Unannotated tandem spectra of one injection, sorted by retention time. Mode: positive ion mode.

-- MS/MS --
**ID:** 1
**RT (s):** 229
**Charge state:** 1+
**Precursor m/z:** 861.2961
# mass/charge, int
127.041, 13
147.046, 22
162.056, 9
175.037, 100
177.055, 31
205.047, 20
207.066, 17
213.131, 12
453.161, 11
861.296, 36

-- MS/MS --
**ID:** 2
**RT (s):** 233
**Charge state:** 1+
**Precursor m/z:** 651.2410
# mass/charge, int
109.102, 3
145.030, 3
147.044, 17
177.055, 15
207.068, 4
425.126, 4
440.145, 43
441.149, 14
503.273, 8
651.241, 100

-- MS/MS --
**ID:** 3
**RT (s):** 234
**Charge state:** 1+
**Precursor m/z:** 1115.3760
# mass/charge, int
147.046, 11
177.055, 15
205.047, 100
213.131, 10
452.146, 27
453.151, 30
677.222, 66
678.228, 20
890.315, 14
891.315, 13

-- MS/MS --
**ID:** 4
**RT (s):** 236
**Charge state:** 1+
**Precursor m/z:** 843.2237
# mass/charge, int
145.029, 26
147.044, 15
175.040, 6
177.055, 100
178.061, 11
213.130, 8
335.098, 8
343.078, 17
597.158, 14
843.233, 51

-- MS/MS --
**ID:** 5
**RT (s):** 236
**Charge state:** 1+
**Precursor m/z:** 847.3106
# mass/charge, int
127.040, 10
146.062, 19
147.046, 31
162.056, 8
175.037, 57
177.055, 38
181.051, 8
189.052, 58
213.130, 11
847.310, 100

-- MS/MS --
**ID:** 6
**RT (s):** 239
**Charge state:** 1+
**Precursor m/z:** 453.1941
# mass/charge, int
109.102, 3
147.045, 7
161.061, 8
163.077, 4
163.134, 3
178.065, 5
193.088, 7
351.667, 3
413.267, 21
453.188, 100

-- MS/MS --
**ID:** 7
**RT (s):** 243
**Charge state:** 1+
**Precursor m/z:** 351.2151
# mass/charge, int
81.071, 2
95.087, 2
124.088, 2
137.061, 6
147.045, 2
162.056, 2
230.141, 11
277.183, 2
293.212, 2
351.215, 100

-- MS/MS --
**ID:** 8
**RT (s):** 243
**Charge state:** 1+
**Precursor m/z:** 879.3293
# mass/charge, int
145.030, 7
147.046, 40
177.057, 35
205.049, 7
207.068, 11
213.130, 11
215.071, 10
315.133, 7
378.110, 7
879.329, 100

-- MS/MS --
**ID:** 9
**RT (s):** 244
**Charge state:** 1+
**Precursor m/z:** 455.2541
# mass/charge, int
109.102, 3
216.059, 3
224.111, 17
242.121, 51
243.128, 9
294.246, 3
344.141, 22
345.151, 9
352.237, 7
455.258, 100

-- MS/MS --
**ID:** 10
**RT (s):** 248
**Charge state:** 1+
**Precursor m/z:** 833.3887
# mass/charge, int
145.029, 19
147.044, 9
177.055, 100
178.058, 13
213.128, 66
214.131, 11
265.155, 53
441.203, 35
442.206, 10
575.507, 9

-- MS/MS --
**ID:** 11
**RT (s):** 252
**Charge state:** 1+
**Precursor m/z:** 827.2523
# mass/charge, int
147.044, 100
148.050, 17
177.057, 11
213.128, 29
230.056, 14
231.139, 29
393.102, 9
456.149, 9
457.146, 15
827.253, 14

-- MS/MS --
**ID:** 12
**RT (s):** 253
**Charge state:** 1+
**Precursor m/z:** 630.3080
# mass/charge, int
145.063, 24
162.024, 15
231.044, 24
348.206, 13
465.242, 100
466.245, 35
483.253, 72
484.255, 27
485.275, 14
555.285, 16

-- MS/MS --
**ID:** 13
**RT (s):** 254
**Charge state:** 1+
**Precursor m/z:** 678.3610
# mass/charge, int
99.081, 11
137.098, 11
147.044, 17
151.112, 47
176.040, 15
193.064, 27
275.205, 13
307.226, 100
308.229, 19
322.114, 15

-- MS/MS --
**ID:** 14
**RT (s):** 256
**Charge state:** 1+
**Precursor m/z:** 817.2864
# mass/charge, int
145.029, 38
147.045, 23
167.071, 6
177.055, 100
178.061, 6
181.050, 29
300.712, 4
401.130, 14
777.320, 5
817.298, 66

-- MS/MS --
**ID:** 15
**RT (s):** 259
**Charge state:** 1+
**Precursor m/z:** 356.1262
# mass/charge, int
90.977, 14
119.050, 7
147.044, 100
148.047, 17
178.053, 11
220.935, 12
288.925, 3

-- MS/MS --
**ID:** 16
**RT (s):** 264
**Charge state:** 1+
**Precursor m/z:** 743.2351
# mass/charge, int
119.049, 10
147.044, 100
148.050, 10
167.071, 29
181.050, 23
233.081, 13
261.077, 7
371.114, 7
387.144, 20
415.138, 21

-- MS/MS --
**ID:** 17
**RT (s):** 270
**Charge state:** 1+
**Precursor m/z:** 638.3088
# mass/charge, int
147.044, 10
221.058, 7
278.075, 17
363.198, 9
365.212, 20
366.223, 8
491.255, 11
509.266, 90
510.270, 34
638.309, 100

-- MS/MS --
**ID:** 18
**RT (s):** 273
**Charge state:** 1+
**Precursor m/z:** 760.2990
# mass/charge, int
86.097, 8
107.050, 6
119.051, 7
147.044, 100
148.050, 10
167.073, 9
184.073, 53
185.077, 10
383.149, 67
384.152, 19

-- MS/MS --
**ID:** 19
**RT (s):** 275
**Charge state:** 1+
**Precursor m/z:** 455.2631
# mass/charge, int
156.041, 6
169.047, 11
269.140, 7
339.184, 7
367.173, 100
368.176, 20
407.248, 8
421.265, 12
437.259, 7
455.270, 50

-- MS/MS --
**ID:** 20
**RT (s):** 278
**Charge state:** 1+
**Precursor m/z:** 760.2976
# mass/charge, int
147.044, 100
148.050, 9
167.070, 11
184.074, 64
185.078, 10
231.102, 10
351.130, 8
368.131, 9
383.150, 89
384.153, 26

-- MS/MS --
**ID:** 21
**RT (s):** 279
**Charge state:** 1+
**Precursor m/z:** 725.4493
# mass/charge, int
119.049, 9
127.041, 6
147.044, 100
167.070, 17
181.050, 10
245.081, 96
339.129, 8
367.118, 16
399.144, 19
417.157, 9

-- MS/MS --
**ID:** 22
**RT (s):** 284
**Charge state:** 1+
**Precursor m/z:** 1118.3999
# mass/charge, int
119.049, 11
147.044, 100
148.048, 8
167.070, 12
245.081, 88
246.084, 12
367.117, 11
399.144, 18
417.155, 7
563.192, 11

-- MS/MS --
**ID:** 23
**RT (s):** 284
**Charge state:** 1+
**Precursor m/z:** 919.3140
# mass/charge, int
91.055, 6
119.049, 14
147.044, 100
148.047, 10
161.060, 8
167.071, 13
207.065, 10
245.084, 8
573.213, 19
574.219, 9

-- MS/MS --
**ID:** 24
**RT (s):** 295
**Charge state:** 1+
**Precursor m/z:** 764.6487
# mass/charge, int
127.039, 9
147.044, 15
191.071, 28
193.086, 18
215.068, 9
223.097, 100
224.100, 10
245.079, 46
575.505, 11
601.205, 8

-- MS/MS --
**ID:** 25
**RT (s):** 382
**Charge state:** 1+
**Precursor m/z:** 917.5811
# mass/charge, int
277.216, 38
465.227, 35
503.245, 76
521.255, 32
565.244, 86
579.261, 88
580.265, 46
639.282, 100
640.286, 47
917.577, 53

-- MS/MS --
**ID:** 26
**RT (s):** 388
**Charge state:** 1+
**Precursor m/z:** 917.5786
# mass/charge, int
465.230, 34
503.245, 97
504.248, 38
565.245, 84
566.247, 38
579.261, 83
580.264, 46
639.282, 100
640.285, 42
917.579, 43

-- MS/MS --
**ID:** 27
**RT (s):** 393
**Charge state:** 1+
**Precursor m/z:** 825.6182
# mass/charge, int
242.154, 17
260.164, 18
262.253, 18
270.149, 19
288.159, 36
306.170, 30
316.155, 17
334.165, 75
352.176, 100
353.179, 24

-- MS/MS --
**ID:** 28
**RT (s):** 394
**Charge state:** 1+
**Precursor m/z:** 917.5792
# mass/charge, int
503.245, 100
504.248, 33
521.257, 32
552.273, 35
565.245, 68
579.261, 80
580.265, 49
607.256, 38
639.281, 74
917.579, 37

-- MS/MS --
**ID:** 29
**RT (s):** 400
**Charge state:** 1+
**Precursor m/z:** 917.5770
# mass/charge, int
503.244, 100
565.245, 81
579.261, 95
580.264, 51
607.256, 76
639.283, 89
640.286, 45
885.555, 76
886.555, 63
917.576, 51

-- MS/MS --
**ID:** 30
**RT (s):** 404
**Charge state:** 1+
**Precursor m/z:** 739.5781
# mass/charge, int
216.139, 12
218.155, 7
234.153, 12
244.134, 18
262.144, 18
280.154, 14
290.139, 13
308.149, 100
309.152, 22
326.160, 11

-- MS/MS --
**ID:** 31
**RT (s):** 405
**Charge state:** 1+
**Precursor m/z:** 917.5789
# mass/charge, int
503.244, 100
504.249, 40
552.273, 40
565.245, 70
579.261, 81
580.266, 47
607.255, 60
639.283, 70
885.552, 53
886.555, 50

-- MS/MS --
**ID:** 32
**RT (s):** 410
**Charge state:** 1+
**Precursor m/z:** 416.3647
# mass/charge, int
150.068, 22
151.076, 100
152.080, 14
164.083, 4
177.091, 8
191.107, 28
192.110, 5
205.122, 4
416.365, 80

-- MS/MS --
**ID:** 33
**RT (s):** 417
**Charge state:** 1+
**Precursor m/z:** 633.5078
# mass/charge, int
249.146, 22
250.153, 3
277.221, 4
349.195, 3
349.235, 72
350.240, 19
633.507, 100

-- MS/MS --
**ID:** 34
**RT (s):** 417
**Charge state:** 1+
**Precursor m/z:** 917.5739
# mass/charge, int
503.244, 100
504.247, 31
552.273, 32
565.247, 62
579.262, 70
580.267, 31
607.256, 47
639.282, 46
885.554, 36
886.558, 32

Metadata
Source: Zea mays
Acquired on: Q-Exactive
Preparation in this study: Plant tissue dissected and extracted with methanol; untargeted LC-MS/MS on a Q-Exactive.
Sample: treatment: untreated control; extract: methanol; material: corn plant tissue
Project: Corn-Bacillus Interaction V
Keywords: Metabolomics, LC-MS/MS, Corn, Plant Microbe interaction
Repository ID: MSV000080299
